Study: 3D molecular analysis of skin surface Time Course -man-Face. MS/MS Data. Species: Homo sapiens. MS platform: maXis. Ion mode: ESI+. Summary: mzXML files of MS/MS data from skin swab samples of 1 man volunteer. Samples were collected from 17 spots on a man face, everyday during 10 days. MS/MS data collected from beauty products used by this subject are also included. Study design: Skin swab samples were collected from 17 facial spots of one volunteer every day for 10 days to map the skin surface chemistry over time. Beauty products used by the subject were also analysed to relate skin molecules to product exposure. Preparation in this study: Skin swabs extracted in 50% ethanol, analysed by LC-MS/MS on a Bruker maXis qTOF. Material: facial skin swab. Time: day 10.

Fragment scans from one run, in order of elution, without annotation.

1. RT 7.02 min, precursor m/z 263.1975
| m/z | rel. int. |
|---|---|
| 263.199 | 100 |
| 134.064 | 23 |
| 261.080 | 19 |
| 136.114 | 18 |
| 185.878 | 18 |
| 217.147 | 13 |

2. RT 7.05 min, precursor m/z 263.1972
| m/z | rel. int. |
|---|---|
| 95.084 | 100 |
| 261.276 | 90 |
| 261.125 | 79 |
| 131.156 | 65 |
| 260.248 | 60 |
| 242.873 | 50 |
| 249.779 | 46 |

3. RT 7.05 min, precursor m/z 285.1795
| m/z | rel. int. |
|---|---|
| 285.176 | 100 |
| 218.931 | 26 |
| 242.232 | 19 |
| 187.981 | 18 |
| 205.195 | 18 |
| 226.065 | 18 |
| 220.846 | 17 |
| 125.127 | 17 |
| 243.223 | 16 |
| 221.193 | 14 |
| 283.255 | 14 |
| 178.169 | 13 |
| 283.148 | 13 |
| 268.278 | 10 |
| 266.241 | 8 |
| 155.098 | 7 |
| 269.253 | 5 |
| 227.065 | 4 |

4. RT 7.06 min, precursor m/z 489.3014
| m/z | rel. int. |
|---|---|
| 487.363 | 100 |
| 489.297 | 89 |
| 487.283 | 77 |
| 487.786 | 64 |
| 255.228 | 30 |
| 171.102 | 28 |
| 423.147 | 28 |
| 237.107 | 27 |
| 453.286 | 27 |
| 456.874 | 27 |
| 405.469 | 27 |
| 422.189 | 26 |
| 471.288 | 26 |
| 486.769 | 25 |
| 421.135 | 23 |
| 345.237 | 23 |
| 275.785 | 21 |
| 226.951 | 20 |
| 306.829 | 20 |
| 487.191 | 20 |
| 309.765 | 18 |
| 421.163 | 18 |
| 133.082 | 17 |
| 364.282 | 16 |
| 421.217 | 15 |
| 377.266 | 13 |
| 454.138 | 13 |
| 487.490 | 13 |
| 406.487 | 9 |
| 483.464 | 9 |

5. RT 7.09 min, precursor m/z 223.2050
| m/z | rel. int. |
|---|---|
| 223.203 | 100 |
| 205.194 | 54 |
| 93.071 | 25 |
| 199.068 | 23 |
| 206.889 | 22 |
| 221.083 | 22 |
| 95.084 | 20 |
| 161.961 | 18 |
| 206.188 | 18 |
| 127.114 | 17 |
| 201.988 | 17 |
| 109.107 | 16 |
| 135.117 | 16 |
| 203.045 | 13 |
| 206.980 | 5 |

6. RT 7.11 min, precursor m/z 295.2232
| m/z | rel. int. |
|---|---|
| 295.224 | 100 |
| 133.107 | 63 |
| 251.196 | 36 |
| 279.240 | 34 |
| 168.041 | 31 |
| 178.158 | 29 |
| 293.198 | 27 |
| 293.217 | 25 |
| 257.188 | 25 |
| 92.938 | 23 |
| 158.958 | 23 |
| 226.963 | 22 |
| 253.070 | 20 |
| 182.192 | 20 |
| 266.254 | 20 |
| 233.182 | 19 |
| 293.124 | 15 |
| 243.211 | 14 |
| 207.032 | 8 |
| 126.959 | 7 |

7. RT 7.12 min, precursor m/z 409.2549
| m/z | rel. int. |
|---|---|
| 409.260 | 100 |
| 128.070 | 36 |
| 270.751 | 36 |
| 366.062 | 36 |
| 104.997 | 29 |
| 102.087 | 27 |
| 331.276 | 26 |
| 353.181 | 26 |
| 297.186 | 24 |
| 295.224 | 21 |
| 135.057 | 19 |
| 299.190 | 19 |
| 391.224 | 17 |
| 403.427 | 17 |
| 343.213 | 16 |
| 299.283 | 8 |
| 379.981 | 3 |

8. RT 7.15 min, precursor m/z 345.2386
| m/z | rel. int. |
|---|---|
| 345.242 | 100 |
| 208.010 | 31 |
| 203.116 | 28 |
| 252.248 | 27 |
| 325.281 | 25 |
| 269.250 | 21 |
| 137.135 | 21 |
| 163.076 | 20 |
| 233.228 | 20 |
| 216.831 | 19 |
| 251.241 | 19 |
| 343.230 | 19 |
| 327.235 | 18 |
| 343.191 | 16 |
| 343.287 | 16 |
| 302.193 | 15 |
| 301.205 | 15 |
| 283.272 | 14 |
| 288.208 | 13 |
| 306.934 | 10 |
| 251.216 | 9 |
| 285.175 | 8 |
| 269.917 | 4 |

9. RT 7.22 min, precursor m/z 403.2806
| m/z | rel. int. |
|---|---|
| 403.281 | 100 |
| 362.306 | 15 |
| 267.164 | 13 |
| 266.193 | 11 |
| 362.791 | 10 |
| 362.223 | 9 |
| 320.177 | 9 |
| 361.276 | 9 |
| 380.815 | 9 |
| 401.309 | 9 |
| 159.042 | 9 |
| 371.286 | 9 |
| 365.141 | 9 |
| 211.156 | 8 |
| 401.088 | 8 |
| 248.193 | 8 |
| 278.961 | 8 |
| 358.286 | 8 |
| 133.176 | 7 |
| 289.161 | 7 |
| 347.166 | 7 |
| 336.262 | 6 |
| 336.371 | 6 |
| 255.234 | 6 |
| 378.934 | 3 |

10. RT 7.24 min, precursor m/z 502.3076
| m/z | rel. int. |
|---|---|
| 502.306 | 100 |
| 273.179 | 67 |
| 500.800 | 39 |
| 500.298 | 26 |
| 274.188 | 25 |
| 226.942 | 17 |
| 275.187 | 16 |
| 248.124 | 15 |
| 269.257 | 15 |
| 269.989 | 14 |
| 373.179 | 14 |
| 499.311 | 14 |
| 500.437 | 14 |
| 157.015 | 13 |
| 467.812 | 13 |
| 112.048 | 12 |
| 499.364 | 12 |
| 192.875 | 12 |
| 227.954 | 10 |
| 274.323 | 8 |
| 500.352 | 6 |
| 367.186 | 6 |
| 500.535 | 5 |

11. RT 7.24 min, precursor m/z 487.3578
| m/z | rel. int. |
|---|---|
| 487.360 | 100 |
| 485.109 | 47 |
| 468.264 | 32 |
| 301.218 | 27 |
| 192.107 | 25 |
| 213.078 | 23 |
| 341.328 | 22 |
| 481.986 | 19 |
| 147.120 | 18 |
| 452.278 | 18 |
| 391.331 | 18 |
| 281.262 | 17 |
| 419.046 | 16 |
| 235.128 | 15 |
| 420.890 | 15 |
| 226.954 | 14 |
| 392.335 | 14 |
| 483.989 | 11 |
| 484.020 | 8 |
| 460.527 | 7 |
| 222.075 | 2 |

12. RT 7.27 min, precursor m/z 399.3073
| m/z | rel. int. |
|---|---|
| 399.306 | 100 |
| 397.277 | 25 |
| 323.251 | 14 |
| 397.326 | 14 |
| 201.081 | 14 |
| 354.266 | 14 |
| 335.036 | 14 |
| 397.210 | 14 |
| 396.311 | 13 |
| 289.202 | 12 |
| 192.176 | 11 |
| 229.157 | 11 |
| 284.170 | 9 |
| 190.096 | 9 |
| 356.063 | 9 |
| 311.301 | 4 |

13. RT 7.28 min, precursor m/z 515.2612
| m/z | rel. int. |
|---|---|
| 515.260 | 100 |
| 513.300 | 36 |
| 377.254 | 22 |
| 513.343 | 17 |
| 460.796 | 16 |
| 380.419 | 16 |
| 435.361 | 15 |
| 264.115 | 15 |
| 496.291 | 15 |
| 327.239 | 14 |
| 424.327 | 14 |
| 450.253 | 14 |
| 142.940 | 14 |
| 269.248 | 14 |
| 395.309 | 14 |
| 411.292 | 14 |
| 507.344 | 13 |
| 507.250 | 12 |
| 285.181 | 12 |
| 478.266 | 12 |
| 491.254 | 12 |
| 301.197 | 11 |
| 210.119 | 11 |
| 375.227 | 11 |
| 133.084 | 11 |
| 436.304 | 11 |
| 181.052 | 11 |
| 348.261 | 11 |
| 395.230 | 11 |
| 300.200 | 10 |
| 367.259 | 10 |
| 393.282 | 10 |
| 286.177 | 10 |
| 388.305 | 10 |
| 412.314 | 10 |
| 453.735 | 10 |

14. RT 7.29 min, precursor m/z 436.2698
| m/z | rel. int. |
|---|---|
| 436.268 | 100 |
| 261.022 | 18 |
| 344.970 | 14 |
| 374.349 | 14 |
| 433.676 | 14 |
| 434.269 | 13 |
| 322.025 | 13 |
| 368.198 | 12 |
| 397.207 | 12 |
| 434.302 | 12 |
| 367.182 | 12 |
| 393.235 | 12 |
| 337.295 | 11 |
| 398.307 | 11 |
| 431.813 | 11 |
| 433.382 | 11 |
| 323.258 | 10 |
| 178.913 | 7 |
| 421.339 | 4 |
| 426.206 | 3 |

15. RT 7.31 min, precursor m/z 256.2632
| m/z | rel. int. |
|---|---|
| 256.264 | 100 |
| 139.149 | 45 |
| 128.151 | 38 |
| 153.127 | 36 |
| 219.211 | 36 |
| 237.227 | 32 |
| 223.121 | 31 |
| 90.992 | 31 |
| 231.035 | 27 |

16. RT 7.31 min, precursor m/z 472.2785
| m/z | rel. int. |
|---|---|
| 472.279 | 100 |
| 286.288 | 36 |
| 469.937 | 35 |
| 210.113 | 34 |
| 469.782 | 32 |
| 470.269 | 30 |
| 182.956 | 28 |
| 392.351 | 27 |
| 121.099 | 25 |
| 102.059 | 23 |
| 269.249 | 22 |
| 391.351 | 22 |
| 457.325 | 20 |
| 438.789 | 17 |
| 469.286 | 17 |
| 295.200 | 16 |
| 409.188 | 16 |
| 215.093 | 13 |

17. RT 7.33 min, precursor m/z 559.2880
| m/z | rel. int. |
|---|---|
| 559.288 | 100 |
| 479.406 | 15 |
| 439.337 | 15 |
| 142.939 | 14 |
| 126.941 | 8 |
| 556.326 | 8 |
| 226.957 | 7 |
| 526.332 | 7 |
| 556.361 | 7 |
| 479.322 | 7 |
| 534.967 | 7 |
| 557.328 | 6 |
| 557.356 | 6 |
| 435.148 | 6 |
| 107.011 | 6 |
| 480.340 | 5 |
| 499.342 | 5 |
| 554.935 | 5 |
| 333.301 | 5 |
| 557.343 | 5 |
| 195.057 | 5 |
| 396.304 | 5 |
| 553.688 | 5 |
| 134.087 | 5 |
| 342.848 | 5 |
| 557.409 | 5 |
| 113.114 | 4 |
| 461.142 | 4 |
| 285.178 | 4 |
| 288.924 | 4 |
| 313.197 | 4 |

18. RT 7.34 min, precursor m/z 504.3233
| m/z | rel. int. |
|---|---|
| 504.328 | 100 |
| 435.170 | 37 |
| 484.975 | 26 |
| 299.198 | 24 |
| 501.266 | 22 |
| 501.323 | 22 |
| 158.961 | 19 |
| 433.747 | 19 |
| 501.380 | 19 |
| 320.227 | 18 |
| 502.291 | 18 |
| 367.181 | 17 |
| 502.121 | 17 |
| 295.268 | 16 |
| 396.216 | 16 |
| 436.170 | 15 |
| 465.340 | 15 |
| 336.298 | 15 |
| 307.269 | 15 |
| 474.188 | 13 |
| 493.860 | 13 |
| 249.018 | 12 |
| 485.282 | 8 |
| 314.272 | 7 |
| 269.950 | 7 |

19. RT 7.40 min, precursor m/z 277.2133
| m/z | rel. int. |
|---|---|
| 277.213 | 100 |
| 275.200 | 13 |
| 167.098 | 11 |
| 149.019 | 11 |
| 104.954 | 10 |
| 131.852 | 8 |
| 207.109 | 8 |
| 215.043 | 8 |
| 275.075 | 8 |
| 107.085 | 7 |
| 275.250 | 7 |

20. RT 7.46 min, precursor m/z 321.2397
| m/z | rel. int. |
|---|---|
| 321.241 | 100 |
| 319.216 | 6 |
| 277.217 | 6 |
| 319.228 | 6 |
| 273.901 | 4 |
| 278.220 | 4 |
| 153.107 | 4 |
| 297.193 | 4 |
| 94.068 | 3 |
| 212.259 | 3 |
| 281.827 | 3 |
| 279.806 | 3 |
| 135.115 | 3 |
| 233.943 | 3 |
| 254.005 | 3 |
| 292.344 | 3 |
| 123.050 | 3 |
| 173.128 | 3 |
| 279.213 | 3 |
| 319.188 | 3 |
| 312.855 | 3 |
| 84.924 | 2 |
| 179.134 | 2 |
| 179.153 | 2 |
| 285.249 | 2 |
| 318.744 | 2 |
| 107.077 | 2 |
| 262.207 | 2 |
| 178.903 | 2 |
| 303.128 | 2 |

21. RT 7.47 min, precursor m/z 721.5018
| m/z | rel. int. |
|---|---|
| 721.507 | 100 |
| 714.411 | 16 |
| 693.663 | 15 |
| 695.074 | 14 |
| 457.368 | 13 |
| 699.720 | 13 |
| 468.252 | 11 |
| 335.069 | 11 |
| 365.254 | 11 |
| 628.703 | 11 |
| 684.390 | 11 |
| 155.133 | 10 |
| 367.282 | 10 |
| 380.381 | 10 |
| 589.863 | 10 |
| 718.700 | 10 |
| 523.329 | 10 |
| 323.033 | 9 |
| 699.078 | 9 |
| 719.602 | 9 |
| 719.907 | 9 |
| 276.119 | 9 |
| 600.833 | 9 |
| 345.244 | 9 |
| 596.329 | 9 |
| 688.682 | 9 |
| 225.072 | 8 |
| 299.115 | 8 |
| 196.988 | 8 |
| 227.209 | 8 |
| 360.267 | 8 |
| 623.395 | 8 |
| 299.194 | 8 |
| 460.344 | 8 |
| 230.117 | 7 |
| 318.865 | 7 |

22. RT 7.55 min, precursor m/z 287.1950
| m/z | rel. int. |
|---|---|
| 287.196 | 100 |
| 244.232 | 25 |
| 129.090 | 10 |
| 149.131 | 9 |
| 226.233 | 8 |
| 229.004 | 7 |
| 95.083 | 7 |
| 167.139 | 7 |
| 225.138 | 7 |
| 93.069 | 6 |
| 225.213 | 6 |
| 92.106 | 6 |
| 127.970 | 5 |
| 124.083 | 5 |
| 243.235 | 5 |
| 245.229 | 5 |
| 262.249 | 5 |
| 108.082 | 5 |
| 156.933 | 4 |
| 228.227 | 4 |
| 246.062 | 4 |
| 111.003 | 3 |
| 244.009 | 3 |
| 205.885 | 2 |

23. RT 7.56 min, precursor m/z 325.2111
| m/z | rel. int. |
|---|---|
| 325.212 | 100 |
| 162.961 | 8 |
| 302.978 | 6 |
| 149.133 | 5 |
| 287.194 | 5 |
| 204.053 | 5 |
| 240.728 | 5 |
| 319.081 | 5 |
| 178.216 | 5 |
| 194.221 | 5 |
| 283.252 | 5 |
| 201.211 | 5 |
| 286.773 | 5 |
| 323.262 | 5 |
| 281.169 | 5 |
| 283.872 | 5 |
| 259.115 | 4 |
| 107.079 | 4 |
| 323.248 | 4 |
| 322.367 | 3 |

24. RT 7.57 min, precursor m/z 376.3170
| m/z | rel. int. |
|---|---|
| 376.320 | 100 |
| 207.221 | 15 |
| 297.145 | 15 |
| 345.251 | 12 |
| 161.061 | 11 |
| 166.846 | 11 |
| 312.049 | 11 |
| 225.822 | 10 |
| 244.096 | 9 |
| 140.982 | 9 |
| 374.272 | 9 |
| 335.255 | 9 |
| 175.891 | 8 |
| 336.163 | 8 |
| 374.305 | 8 |
| 288.157 | 7 |
| 278.236 | 7 |
| 84.113 | 6 |
| 349.167 | 6 |
| 219.208 | 6 |
| 249.056 | 6 |
| 201.007 | 6 |
| 337.160 | 6 |
| 166.204 | 5 |
| 340.244 | 5 |
| 372.960 | 5 |

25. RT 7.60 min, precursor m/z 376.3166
| m/z | rel. int. |
|---|---|
| 376.320 | 100 |
| 247.128 | 21 |
| 254.247 | 21 |
| 307.227 | 20 |
| 335.255 | 20 |
| 211.026 | 19 |
| 372.687 | 18 |
| 244.927 | 14 |
| 276.890 | 13 |
| 170.192 | 12 |
| 166.014 | 11 |
| 290.988 | 11 |
| 165.791 | 10 |
| 374.249 | 10 |
| 104.862 | 6 |
| 370.297 | 6 |
| 150.854 | 3 |

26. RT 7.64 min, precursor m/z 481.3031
| m/z | rel. int. |
|---|---|
| 481.307 | 100 |
| 479.309 | 7 |
| 479.274 | 7 |
| 327.794 | 7 |
| 367.290 | 6 |
| 479.793 | 6 |
| 239.085 | 6 |
| 471.306 | 6 |
| 283.259 | 6 |
| 170.935 | 5 |
| 349.261 | 5 |
| 390.174 | 5 |
| 429.773 | 5 |
| 479.416 | 5 |
| 141.159 | 5 |
| 323.312 | 5 |
| 347.170 | 5 |
| 479.351 | 5 |
| 460.015 | 5 |
| 371.210 | 4 |
| 372.227 | 4 |
| 167.144 | 4 |
| 368.293 | 4 |
| 251.222 | 4 |
| 321.151 | 4 |
| 381.783 | 4 |
| 478.268 | 3 |

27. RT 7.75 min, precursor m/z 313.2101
| m/z | rel. int. |
|---|---|
| 313.211 | 100 |
| 311.255 | 9 |
| 111.120 | 7 |
| 136.818 | 7 |
| 252.242 | 5 |
| 267.240 | 5 |
| 260.967 | 5 |
| 285.249 | 5 |
| 301.778 | 5 |
| 207.218 | 5 |
| 273.717 | 4 |
| 293.220 | 4 |
| 94.120 | 4 |
| 164.150 | 4 |
| 287.171 | 4 |
| 167.989 | 4 |
| 221.219 | 4 |
| 239.245 | 4 |
| 126.957 | 4 |
| 167.144 | 4 |
| 195.107 | 4 |
| 310.059 | 3 |
| 286.244 | 3 |

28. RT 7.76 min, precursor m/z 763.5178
| m/z | rel. int. |
|---|---|
| 763.523 | 100 |
| 760.496 | 59 |
| 409.329 | 33 |
| 210.110 | 31 |
| 416.309 | 29 |
| 759.478 | 29 |
| 694.948 | 27 |
| 694.450 | 26 |
| 352.912 | 26 |
| 467.227 | 25 |
| 734.791 | 25 |
| 449.194 | 24 |
| 198.210 | 22 |
| 671.094 | 22 |
| 761.489 | 22 |
| 438.176 | 21 |
| 294.954 | 21 |
| 313.204 | 21 |
| 727.982 | 21 |
| 760.635 | 21 |
| 364.328 | 20 |
| 376.312 | 20 |
| 441.298 | 20 |
| 628.833 | 20 |
| 694.355 | 20 |
| 393.108 | 20 |
| 624.836 | 20 |
| 353.787 | 19 |
| 667.541 | 18 |
| 697.447 | 18 |
| 715.209 | 18 |
| 352.176 | 17 |
| 476.275 | 17 |
| 629.202 | 17 |
| 643.359 | 17 |
| 647.997 | 17 |

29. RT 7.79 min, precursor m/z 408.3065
| m/z | rel. int. |
|---|---|
| 250.177 | 100 |
| 221.173 | 88 |
| 236.162 | 74 |
| 266.171 | 50 |
| 406.291 | 37 |
| 192.143 | 29 |
| 150.090 | 28 |
| 362.308 | 25 |
| 251.177 | 25 |
| 206.154 | 24 |
| 304.154 | 15 |
| 180.097 | 15 |
| 164.104 | 14 |
| 219.252 | 14 |
| 406.337 | 14 |
| 88.891 | 13 |
| 219.886 | 13 |
| 226.954 | 13 |
| 371.152 | 13 |
| 406.206 | 13 |
| 249.169 | 13 |
| 152.061 | 12 |
| 163.948 | 12 |
| 364.309 | 12 |
| 180.121 | 11 |
| 220.166 | 11 |
| 250.138 | 11 |
| 264.319 | 11 |
| 89.933 | 11 |
| 135.119 | 11 |
| 136.063 | 11 |
| 165.105 | 11 |
| 222.176 | 11 |
| 339.273 | 11 |
| 177.129 | 11 |
| 90.963 | 10 |

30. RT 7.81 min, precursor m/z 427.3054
| m/z | rel. int. |
|---|---|
| 427.302 | 100 |
| 413.839 | 71 |
| 121.099 | 63 |
| 313.203 | 61 |
| 113.010 | 59 |
| 425.287 | 54 |
| 226.952 | 53 |
| 338.378 | 49 |
| 301.204 | 47 |
| 310.837 | 46 |
| 353.237 | 45 |
| 385.224 | 42 |
| 359.213 | 40 |
| 425.364 | 35 |
| 229.004 | 34 |
| 318.243 | 34 |
| 309.260 | 31 |
| 425.118 | 30 |
| 364.248 | 29 |
| 424.212 | 25 |
| 392.351 | 22 |
| 346.736 | 17 |

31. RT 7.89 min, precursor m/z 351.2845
| m/z | rel. int. |
|---|---|
| 351.282 | 100 |
| 349.271 | 44 |
| 331.304 | 30 |
| 313.295 | 25 |
| 251.250 | 23 |
| 226.958 | 21 |
| 349.146 | 21 |
| 177.800 | 19 |
| 307.293 | 18 |
| 349.321 | 18 |
| 334.756 | 15 |
| 288.228 | 14 |
| 325.970 | 13 |
| 98.970 | 12 |
| 346.407 | 11 |
| 330.936 | 9 |

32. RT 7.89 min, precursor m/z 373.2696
| m/z | rel. int. |
|---|---|
| 373.272 | 100 |
| 371.265 | 28 |
| 171.120 | 16 |
| 195.087 | 16 |
| 331.183 | 14 |
| 355.077 | 12 |
| 371.202 | 10 |
| 368.779 | 8 |
| 149.876 | 5 |
| 371.162 | 4 |
| 96.075 | 2 |

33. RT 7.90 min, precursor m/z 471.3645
| m/z | rel. int. |
|---|---|
| 471.365 | 100 |
| 107.073 | 11 |
| 270.153 | 11 |
| 379.981 | 11 |
| 437.290 | 10 |
| 437.806 | 9 |
| 440.075 | 9 |
| 437.107 | 8 |
| 362.935 | 8 |
| 270.978 | 5 |
| 444.839 | 5 |
| 467.972 | 4 |
| 370.869 | 3 |
| 394.867 | 2 |

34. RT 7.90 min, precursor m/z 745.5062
| m/z | rel. int. |
|---|---|
| 745.501 | 100 |
| 743.474 | 50 |
| 532.751 | 44 |
| 389.459 | 42 |
| 467.348 | 39 |
| 351.284 | 38 |
| 678.955 | 36 |
| 361.277 | 35 |
| 499.303 | 35 |
| 118.923 | 34 |
| 585.386 | 34 |
| 607.320 | 34 |
| 711.940 | 34 |
| 543.489 | 33 |
| 669.441 | 33 |
| 743.975 | 33 |
| 742.418 | 31 |
| 742.547 | 31 |
| 158.967 | 30 |
| 647.463 | 30 |
| 611.117 | 29 |
| 611.176 | 29 |
| 641.141 | 29 |
| 437.180 | 28 |
| 301.211 | 27 |
| 530.374 | 27 |
| 734.133 | 27 |
| 227.210 | 26 |
| 463.244 | 26 |
| 642.245 | 26 |
| 742.489 | 26 |
| 435.997 | 25 |
| 743.617 | 25 |
| 400.288 | 24 |
| 476.201 | 24 |
| 603.329 | 23 |

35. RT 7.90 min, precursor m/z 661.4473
| m/z | rel. int. |
|---|---|
| 661.449 | 100 |
| 659.432 | 21 |
| 287.134 | 19 |
| 659.923 | 17 |
| 658.429 | 17 |
| 659.095 | 16 |
| 158.959 | 14 |
| 493.273 | 14 |
| 657.491 | 14 |
| 184.899 | 13 |
| 332.190 | 13 |
| 440.426 | 13 |
| 615.450 | 13 |
| 626.320 | 13 |
| 339.250 | 12 |
| 658.625 | 12 |
| 657.452 | 11 |
| 299.683 | 11 |
| 285.182 | 11 |
| 541.570 | 10 |
| 639.474 | 10 |
| 659.483 | 9 |
| 524.828 | 9 |
| 658.444 | 8 |
| 657.410 | 7 |
| 659.708 | 3 |

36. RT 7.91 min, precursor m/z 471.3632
| m/z | rel. int. |
|---|---|
| 471.366 | 100 |
| 469.196 | 7 |
| 423.291 | 7 |
| 224.038 | 6 |
| 303.149 | 5 |
| 406.395 | 5 |
| 162.905 | 5 |
| 454.801 | 5 |
| 323.305 | 5 |
| 450.030 | 5 |
| 437.285 | 5 |
| 202.130 | 5 |
| 320.345 | 5 |
| 438.765 | 5 |
| 304.377 | 4 |
| 406.331 | 4 |
| 469.019 | 4 |
| 382.254 | 4 |
| 270.978 | 4 |
| 407.202 | 4 |
| 415.664 | 4 |
| 346.251 | 4 |
| 256.897 | 3 |
| 280.689 | 3 |
| 403.336 | 3 |

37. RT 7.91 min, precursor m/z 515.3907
| m/z | rel. int. |
|---|---|
| 515.392 | 100 |
| 512.351 | 22 |
| 377.253 | 21 |
| 513.222 | 20 |
| 221.074 | 18 |
| 507.358 | 18 |
| 513.352 | 16 |
| 327.286 | 16 |
| 233.149 | 15 |
| 347.207 | 15 |
| 469.200 | 14 |
| 439.277 | 14 |
| 226.952 | 13 |
| 497.397 | 13 |
| 371.252 | 12 |
| 449.181 | 11 |
| 513.292 | 11 |
| 437.785 | 9 |
| 180.865 | 8 |

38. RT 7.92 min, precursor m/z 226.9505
| m/z | rel. int. |
|---|---|
| 201.182 | 100 |
| 90.022 | 56 |
| 219.187 | 45 |
| 95.084 | 42 |
| 191.135 | 42 |

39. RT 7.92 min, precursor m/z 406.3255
| m/z | rel. int. |
|---|---|
| 406.328 | 100 |
| 360.320 | 26 |
| 191.923 | 16 |
| 367.786 | 15 |
| 364.659 | 14 |
| 200.969 | 13 |
| 226.949 | 11 |
| 351.284 | 11 |
| 262.846 | 11 |
| 221.181 | 11 |
| 236.164 | 10 |
| 361.334 | 10 |
| 321.201 | 10 |
| 339.225 | 10 |
| 322.650 | 9 |
| 196.940 | 7 |
| 263.052 | 7 |
| 362.302 | 7 |
| 363.053 | 6 |
| 142.969 | 5 |
| 363.406 | 3 |

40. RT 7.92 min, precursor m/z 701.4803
| m/z | rel. int. |
|---|---|
| 701.483 | 100 |
| 430.916 | 54 |
| 610.699 | 39 |
| 327.221 | 31 |
| 294.950 | 29 |
| 352.228 | 27 |
| 420.033 | 27 |
| 349.295 | 25 |
| 663.440 | 24 |
| 699.968 | 23 |
| 239.091 | 23 |
| 362.928 | 23 |
| 647.405 | 23 |
| 432.927 | 22 |
| 498.916 | 22 |
| 505.240 | 22 |
| 406.331 | 21 |
| 693.574 | 21 |
| 697.477 | 21 |
| 572.657 | 20 |
| 375.287 | 20 |
| 270.192 | 19 |
| 338.331 | 19 |
| 373.268 | 19 |
| 430.367 | 19 |
| 234.260 | 18 |
| 540.353 | 18 |
| 633.113 | 18 |
| 423.258 | 18 |
| 667.028 | 18 |
| 699.463 | 17 |
| 566.875 | 17 |
| 699.426 | 17 |
| 578.267 | 16 |
